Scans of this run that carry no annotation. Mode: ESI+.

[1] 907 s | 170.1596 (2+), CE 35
+++ (over 50%): [252.160]
++ (15 to 50%): [58.147, 59.177, 60.166, 253.307, 280.250]
+ (up to 15%): [112.577, 140.582, 141.277, 182.190, 210.284, 238.257, 266.192, 281.221, 282.380]

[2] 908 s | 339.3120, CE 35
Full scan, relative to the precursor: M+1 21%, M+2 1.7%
+++ (over 50%): [210.249, 280.245, 281.222]
+ (up to 15%): [252.272]

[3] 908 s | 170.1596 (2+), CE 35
+++ (over 50%): [253.234]
++ (15 to 50%): [58.180, 59.140, 60.162, 252.307, 281.279]
+ (up to 15%): [61.323, 141.042, 183.154, 210.145, 211.184, 238.237, 239.239, 254.222, 267.241, 280.387, 282.289, 283.333]

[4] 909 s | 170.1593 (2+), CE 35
+++ (over 50%): [252.169]
++ (15 to 50%): [58.153, 59.178, 60.150, 253.221, 280.241]
+ (up to 15%): [112.837, 140.761, 182.354, 210.247, 238.278, 239.325, 266.283, 281.286, 282.382]

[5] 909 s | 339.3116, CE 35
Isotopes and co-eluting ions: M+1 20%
+++ (over 50%): [210.167, 280.237]
+ (up to 15%): [252.347]

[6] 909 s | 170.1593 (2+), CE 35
+++ (over 50%): [252.213]
++ (15 to 50%): [58.185, 59.174, 60.162, 280.260]
+ (up to 15%): [140.508, 141.243, 182.167, 210.328, 238.146, 239.345, 253.310, 266.236, 281.275, 282.413]

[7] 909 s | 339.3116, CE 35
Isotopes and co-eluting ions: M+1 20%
+++ (over 50%): [210.208, 280.229]
++ (15 to 50%): [211.219, 281.286]
+ (up to 15%): [253.307]

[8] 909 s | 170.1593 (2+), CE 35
+++ (over 50%): [253.206]
++ (15 to 50%): [58.146, 59.192, 60.187, 252.219, 281.281]
+ (up to 15%): [61.269, 113.018, 141.103, 183.185, 211.256, 238.203, 239.198, 254.251, 267.191, 280.435, 282.199, 283.287]

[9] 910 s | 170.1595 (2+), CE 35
+++ (over 50%): [252.202]
++ (15 to 50%): [58.141, 59.146, 60.212, 253.221, 280.146]
+ (up to 15%): [112.732, 140.669, 141.299, 182.183, 210.255, 238.255, 266.237, 281.182, 282.269]

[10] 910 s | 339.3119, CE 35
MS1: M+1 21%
+++ (over 50%): [280.246]
++ (15 to 50%): [210.145]
+ (up to 15%): [252.336]

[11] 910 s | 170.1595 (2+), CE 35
+++ (over 50%): [252.240]
++ (15 to 50%): [58.143, 59.178, 253.172, 280.244]
+ (up to 15%): [60.220, 140.762, 182.144, 210.293, 238.340, 266.225, 281.187, 282.277]

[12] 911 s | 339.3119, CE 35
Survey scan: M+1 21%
+++ (over 50%): [210.235, 280.210, 281.256]
++ (15 to 50%): [211.207]
+ (up to 15%): [252.287, 253.278]

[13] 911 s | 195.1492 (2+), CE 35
+++ (over 50%): [107.101, 224.195, 288.144]
++ (15 to 50%): [126.121]
+ (up to 15%): [58.138, 59.165, 108.169, 138.042, 225.155, 232.216, 289.225, 318.258, 330.113, 332.086]

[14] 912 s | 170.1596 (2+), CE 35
+++ (over 50%): [252.189]
++ (15 to 50%): [58.165, 59.177, 60.154, 253.214, 280.243]
+ (up to 15%): [140.682, 182.204, 210.243, 238.207, 266.321, 281.208, 282.208]

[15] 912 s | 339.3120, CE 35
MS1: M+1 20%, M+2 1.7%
+++ (over 50%): [210.210, 280.203]
+ (up to 15%): [252.322]

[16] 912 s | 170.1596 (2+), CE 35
+++ (over 50%): [252.229]
++ (15 to 50%): [58.143, 59.184, 60.185, 253.308, 280.281]
+ (up to 15%): [112.759, 140.614, 141.278, 182.011, 184.202, 210.238, 238.260, 239.191, 266.263, 281.428, 282.308]

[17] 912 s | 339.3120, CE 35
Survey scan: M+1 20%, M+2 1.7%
+++ (over 50%): [210.219, 280.173]
++ (15 to 50%): [211.210, 281.266]
+ (up to 15%): [252.295]

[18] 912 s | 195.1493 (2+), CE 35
+++ (over 50%): [107.124, 224.190, 288.213]
++ (15 to 50%): [126.131]
+ (up to 15%): [58.149, 59.154, 138.053, 225.299, 232.204, 289.239, 318.261, 330.248]

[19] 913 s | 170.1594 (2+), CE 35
+++ (over 50%): [252.257]
++ (15 to 50%): [58.176, 59.140, 60.236, 238.210, 253.289, 280.221]
+ (up to 15%): [112.761, 140.744, 182.127, 210.154, 266.207, 281.242, 282.333]

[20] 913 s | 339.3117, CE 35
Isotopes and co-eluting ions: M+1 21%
+++ (over 50%): [210.198, 280.204]
+ (up to 15%): [252.273]

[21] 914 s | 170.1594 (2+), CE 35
+++ (over 50%): [252.215]
++ (15 to 50%): [58.174, 59.194, 60.209, 253.222, 280.198]
+ (up to 15%): [140.808, 182.028, 210.222, 238.308, 266.268, 268.309, 281.213, 282.333]

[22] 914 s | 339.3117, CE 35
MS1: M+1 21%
+++ (over 50%): [210.195, 280.216]
++ (15 to 50%): [211.263, 281.295]
+ (up to 15%): [252.316, 253.248]

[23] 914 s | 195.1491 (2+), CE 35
+++ (over 50%): [107.089, 224.234, 288.171]
++ (15 to 50%): [126.221]
+ (up to 15%): [58.187, 59.201, 108.188, 138.070, 225.236, 232.240, 289.316, 318.301, 332.237]

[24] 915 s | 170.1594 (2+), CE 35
+++ (over 50%): [252.203]
++ (15 to 50%): [58.141, 59.170, 60.223, 253.245, 280.192]
+ (up to 15%): [72.190, 140.666, 182.189, 210.214, 238.247, 239.231, 254.234, 266.264, 281.207, 282.321]

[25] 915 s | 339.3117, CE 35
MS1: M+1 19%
+++ (over 50%): [210.176, 280.219]
+ (up to 15%): [252.267]

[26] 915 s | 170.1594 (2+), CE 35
+++ (over 50%): [252.208]
++ (15 to 50%): [58.162, 59.174, 60.157, 253.291, 280.263]
+ (up to 15%): [72.266, 112.687, 140.773, 210.333, 238.238, 239.182, 266.302, 281.308, 282.268]

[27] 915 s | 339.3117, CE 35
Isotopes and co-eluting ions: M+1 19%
+++ (over 50%): [210.171, 280.248, 281.248]
++ (15 to 50%): [211.212]
+ (up to 15%): [253.253]

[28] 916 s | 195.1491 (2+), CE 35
+++ (over 50%): [107.076, 224.209, 288.173]
++ (15 to 50%): [126.148]
+ (up to 15%): [58.186, 59.208, 138.066, 225.223, 232.204, 289.237, 318.325, 330.157, 332.436]

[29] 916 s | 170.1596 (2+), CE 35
+++ (over 50%): [252.185]
++ (15 to 50%): [58.186, 59.189, 60.258, 238.268, 253.266, 280.226]
+ (up to 15%): [112.703, 140.695, 141.353, 182.284, 184.296, 210.217, 239.236, 266.305, 281.202, 282.285]

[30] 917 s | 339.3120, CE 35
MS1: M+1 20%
+++ (over 50%): [280.177]
++ (15 to 50%): [210.175]
+ (up to 15%): [252.356]

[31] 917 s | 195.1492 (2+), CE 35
+++ (over 50%): [107.088, 224.193, 288.213]
++ (15 to 50%): [126.177]
+ (up to 15%): [58.165, 59.251, 108.203, 225.248, 232.222, 289.205, 318.365, 330.343]

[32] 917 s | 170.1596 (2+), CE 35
+++ (over 50%): [252.228]
++ (15 to 50%): [58.155, 59.203, 60.157, 238.230, 253.302, 280.215]
+ (up to 15%): [112.883, 140.763, 181.996, 210.215, 239.236, 266.241, 281.234, 282.302]

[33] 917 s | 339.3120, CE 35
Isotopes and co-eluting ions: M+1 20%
+++ (over 50%): [210.242, 280.240, 281.250]
++ (15 to 50%): [211.250]
+ (up to 15%): [252.245]

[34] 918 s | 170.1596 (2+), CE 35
+++ (over 50%): [238.256, 252.224]
++ (15 to 50%): [58.148, 59.150, 60.232, 253.290, 280.239]
+ (up to 15%): [72.275, 86.009, 112.876, 140.721, 182.063, 210.162, 225.170, 239.234, 266.364, 281.342, 282.280]

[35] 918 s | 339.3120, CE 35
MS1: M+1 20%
+++ (over 50%): [280.221]
++ (15 to 50%): [210.187]
+ (up to 15%): [252.275]

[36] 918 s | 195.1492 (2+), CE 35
+++ (over 50%): [107.083, 224.159, 288.152]
++ (15 to 50%): [126.154]
+ (up to 15%): [58.116, 59.234, 108.170, 225.286, 289.296, 318.225, 330.289]

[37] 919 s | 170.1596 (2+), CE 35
+++ (over 50%): [238.246, 252.181]
++ (15 to 50%): [58.130, 59.196, 60.254, 280.268]
+ (up to 15%): [112.837, 126.391, 140.738, 182.075, 184.204, 210.142, 211.115, 239.308, 253.251, 266.297, 281.321, 282.431]

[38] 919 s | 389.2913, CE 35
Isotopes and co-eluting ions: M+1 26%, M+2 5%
+++ (over 50%): [330.236]
+ (up to 15%): [302.270]

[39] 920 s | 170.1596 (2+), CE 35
+++ (over 50%): [238.331, 252.192]
++ (15 to 50%): [58.158, 59.201, 60.217, 253.174, 280.245]
+ (up to 15%): [112.837, 140.683, 141.365, 182.274, 210.213, 239.376, 266.130, 281.199, 282.308]

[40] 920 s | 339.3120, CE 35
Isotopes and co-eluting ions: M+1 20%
+++ (over 50%): [280.193]
++ (15 to 50%): [210.200]
+ (up to 15%): [252.266]

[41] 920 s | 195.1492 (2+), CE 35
+++ (over 50%): [107.067, 224.200, 288.160]
++ (15 to 50%): [126.189]
+ (up to 15%): [58.184, 59.241, 108.172, 217.264, 225.140, 232.191, 289.249, 318.246]

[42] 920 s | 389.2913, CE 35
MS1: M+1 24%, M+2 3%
+++ (over 50%): [330.243]
+ (up to 15%): [302.261]

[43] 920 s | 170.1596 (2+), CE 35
+++ (over 50%): [238.212, 252.203]
++ (15 to 50%): [58.155, 59.186, 60.166, 280.283]
+ (up to 15%): [112.604, 140.632, 182.217, 210.138, 239.173, 253.213, 266.221, 281.313, 282.323]

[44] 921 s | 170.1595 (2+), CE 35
+++ (over 50%): [238.192, 252.213]
++ (15 to 50%): [58.164, 59.179, 239.296, 280.287]
+ (up to 15%): [60.189, 140.644, 182.204, 210.224, 253.324, 266.337, 281.302, 282.238]

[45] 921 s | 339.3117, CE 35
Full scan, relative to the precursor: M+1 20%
+++ (over 50%): [280.196]
++ (15 to 50%): [210.205]
+ (up to 15%): [252.294]

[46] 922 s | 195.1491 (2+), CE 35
+++ (over 50%): [107.108, 224.203, 288.179]
++ (15 to 50%): [126.192]
+ (up to 15%): [58.208, 59.152, 108.146, 138.231, 225.260, 232.281, 289.232, 318.255]

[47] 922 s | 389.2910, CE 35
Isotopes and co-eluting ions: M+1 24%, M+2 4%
+++ (over 50%): [330.203]
+ (up to 15%): [302.307]

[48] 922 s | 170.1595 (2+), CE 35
+++ (over 50%): [238.227]
++ (15 to 50%): [58.185, 59.169, 239.275, 252.266, 280.212]
+ (up to 15%): [60.207, 140.721, 210.182, 253.242, 266.345, 281.195, 282.264]

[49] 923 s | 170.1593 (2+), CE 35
+++ (over 50%): [238.208]
++ (15 to 50%): [58.186, 59.171, 252.199]
+ (up to 15%): [60.206, 140.720, 239.235, 253.289, 280.230, 281.263]

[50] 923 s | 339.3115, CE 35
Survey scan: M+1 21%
+++ (over 50%): [280.248]
+ (up to 15%): [210.233, 252.304]

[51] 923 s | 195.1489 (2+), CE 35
+++ (over 50%): [107.087, 224.199, 288.208]
++ (15 to 50%): [126.181]
+ (up to 15%): [58.166, 59.169, 108.098, 138.138, 225.243, 232.193, 289.233, 318.307, 330.181]

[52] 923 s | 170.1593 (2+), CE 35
+++ (over 50%): [238.217]
++ (15 to 50%): [58.153, 59.170, 252.216]
+ (up to 15%): [60.193, 140.689, 239.224, 253.213, 268.264, 280.244]

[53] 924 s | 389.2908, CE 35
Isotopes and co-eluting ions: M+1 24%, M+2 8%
+++ (over 50%): [330.222]
+ (up to 15%): [302.327]

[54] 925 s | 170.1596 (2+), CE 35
+++ (over 50%): [238.218]
++ (15 to 50%): [58.149, 59.155, 252.198]
+ (up to 15%): [60.253, 140.731, 239.255, 253.302, 280.220]

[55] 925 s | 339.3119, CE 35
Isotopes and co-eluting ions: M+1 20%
+++ (over 50%): [280.178]
+ (up to 15%): [210.202, 252.322]

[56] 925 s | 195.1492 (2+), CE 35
+++ (over 50%): [107.099, 224.187, 288.155]
++ (15 to 50%): [126.182]
+ (up to 15%): [58.163, 59.250, 108.086, 138.177, 225.285, 232.174, 289.283, 318.311]

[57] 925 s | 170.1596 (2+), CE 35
+++ (over 50%): [238.188]
++ (15 to 50%): [58.176, 59.180, 239.306]
+ (up to 15%): [60.162, 252.231, 253.324, 280.238, 282.376]

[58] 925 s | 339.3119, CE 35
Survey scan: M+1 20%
+++ (over 50%): [280.289]
++ (15 to 50%): [281.288]
+ (up to 15%): [210.192, 211.253, 252.292]

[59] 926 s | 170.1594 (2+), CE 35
+++ (over 50%): [238.209]
++ (15 to 50%): [58.160, 59.182]
+ (up to 15%): [60.148, 239.327, 252.195, 280.315]

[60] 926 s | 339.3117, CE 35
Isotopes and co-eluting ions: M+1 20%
+++ (over 50%): [280.246]
+ (up to 15%): [210.284, 252.258]

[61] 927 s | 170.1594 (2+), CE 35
+++ (over 50%): [238.136]
++ (15 to 50%): [58.195, 59.155, 239.291]
+ (up to 15%): [60.175, 140.604, 252.148, 253.271, 268.370, 280.217]

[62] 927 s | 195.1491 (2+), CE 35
+++ (over 50%): [107.150, 224.163, 288.211]
++ (15 to 50%): [126.156]
+ (up to 15%): [58.195, 59.192, 72.226, 89.156, 108.180, 133.206, 138.123, 177.169, 225.243, 289.219, 318.214, 332.283]

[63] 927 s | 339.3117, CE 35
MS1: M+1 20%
+++ (over 50%): [280.299, 281.284]
+ (up to 15%): [210.256, 211.270, 252.282, 253.274]

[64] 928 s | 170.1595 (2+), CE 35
+++ (over 50%): [238.194]
++ (15 to 50%): [58.146, 59.135, 239.253]
+ (up to 15%): [60.169, 89.208, 252.277, 280.244]

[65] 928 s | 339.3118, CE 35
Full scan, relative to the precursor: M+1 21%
+++ (over 50%): [280.243]
+ (up to 15%): [210.190, 252.309]

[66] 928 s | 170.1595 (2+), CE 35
+++ (over 50%): [238.189]
++ (15 to 50%): [58.168, 59.188, 239.217]
+ (up to 15%): [60.265, 252.234, 280.294]

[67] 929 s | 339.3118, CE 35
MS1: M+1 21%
+++ (over 50%): [280.255]
++ (15 to 50%): [281.212]
+ (up to 15%): [210.214, 252.271]

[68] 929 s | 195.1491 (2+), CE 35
+++ (over 50%): [107.093, 224.180, 288.182]
++ (15 to 50%): [126.153, 138.078]
+ (up to 15%): [58.135, 59.166, 89.141, 108.221, 133.081, 153.194, 177.103, 217.175, 225.302, 232.162, 289.206, 318.312, 330.149]

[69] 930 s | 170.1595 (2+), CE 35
+++ (over 50%): [238.221]
++ (15 to 50%): [58.187, 59.181, 239.175]
+ (up to 15%): [60.182, 89.225, 252.191, 253.283, 280.282]

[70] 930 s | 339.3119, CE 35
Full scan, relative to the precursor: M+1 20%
+++ (over 50%): [280.247]
+ (up to 15%): [210.199, 252.294]

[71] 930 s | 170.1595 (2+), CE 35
+++ (over 50%): [238.214]
++ (15 to 50%): [58.194, 59.179, 252.192]
+ (up to 15%): [60.261, 140.756, 239.234, 253.277, 280.318]

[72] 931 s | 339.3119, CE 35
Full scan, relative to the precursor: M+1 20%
+++ (over 50%): [280.256, 281.257]
+ (up to 15%): [210.233, 252.289]

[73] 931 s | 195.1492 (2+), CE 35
+++ (over 50%): [107.072, 224.176, 288.208]
++ (15 to 50%): [126.123, 138.125]
+ (up to 15%): [58.152, 59.245, 89.165, 133.110, 153.203, 153.987, 176.999, 225.223, 289.282, 302.288, 318.265, 330.129, 332.361]

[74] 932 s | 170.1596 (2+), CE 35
+++ (over 50%): [238.213]
++ (15 to 50%): [58.142, 59.164, 252.249]
+ (up to 15%): [60.211, 72.116, 89.212, 140.659, 239.277, 253.265, 280.225, 282.409]

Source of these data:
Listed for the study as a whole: Physcomitrium patens, blank sample
Acquired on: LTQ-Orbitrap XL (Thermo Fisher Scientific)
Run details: tissue: gametophore; treatment: control; organism: Physcomitrium patens; strain: Gransden
Title: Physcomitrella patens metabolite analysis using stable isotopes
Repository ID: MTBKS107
